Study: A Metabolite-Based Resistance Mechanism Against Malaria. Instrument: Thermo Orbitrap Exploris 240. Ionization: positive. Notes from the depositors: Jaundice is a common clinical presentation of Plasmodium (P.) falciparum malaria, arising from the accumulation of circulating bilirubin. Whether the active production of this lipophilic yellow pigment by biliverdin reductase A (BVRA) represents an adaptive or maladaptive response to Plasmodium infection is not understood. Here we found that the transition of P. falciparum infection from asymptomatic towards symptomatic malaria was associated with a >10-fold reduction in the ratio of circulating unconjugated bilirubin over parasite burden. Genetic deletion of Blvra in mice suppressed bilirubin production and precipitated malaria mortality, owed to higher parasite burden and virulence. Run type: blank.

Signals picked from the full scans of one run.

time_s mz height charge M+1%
82 248.1429 1.9e4 - -
82 237.2320 1.9e4 - -
82 358.2945 1.8e4 - -
82 324.2010 1.6e4 - -
82 300.2159 1.6e4 - -
82 314.2682 1.6e4 - -
82 394.2428 1.5e4 - -
82 496.3834 1.5e4 - -
82 207.1587 1.5e4 - -
82 440.2847 1.3e4 - -
82 342.2996 1.3e4 - -
82 251.2477 1.2e4 - -
82 350.2530 1.2e4 - -
82 357.3105 1.1e4 - -
82 370.2945 1.1e4 - -
82 262.0731 1.0e4 - -
83 265.1641 4.6e4 - -
83 378.3570 4.6e4 - -
83 614.4823 4.6e4 1 43
83 608.3840 4.3e4 - -
83 298.2734 4.1e4 - -
83 326.2529 3.9e4 - -
83 257.2219 3.9e4 - -
83 442.3365 3.8e4 - -
83 483.4074 3.7e4 - -
83 303.2271 3.1e4 - -
83 223.1537 2.9e4 - -
83 448.2895 2.9e4 - -
83 352.3202 2.8e4 - -
83 416.2846 2.4e4 - -
83 502.3469 2.4e4 - -
83 287.1461 2.1e4 - -
83 372.2737 2.1e4 - -
83 252.1882 2.0e4 - -
83 423.2743 2.0e4 - -
83 377.3255 2.0e4 - -
83 223.2164 1.9e4 - -
83 254.1957 1.9e4 - -
83 440.3572 1.9e4 - -
83 396.3311 1.7e4 - -
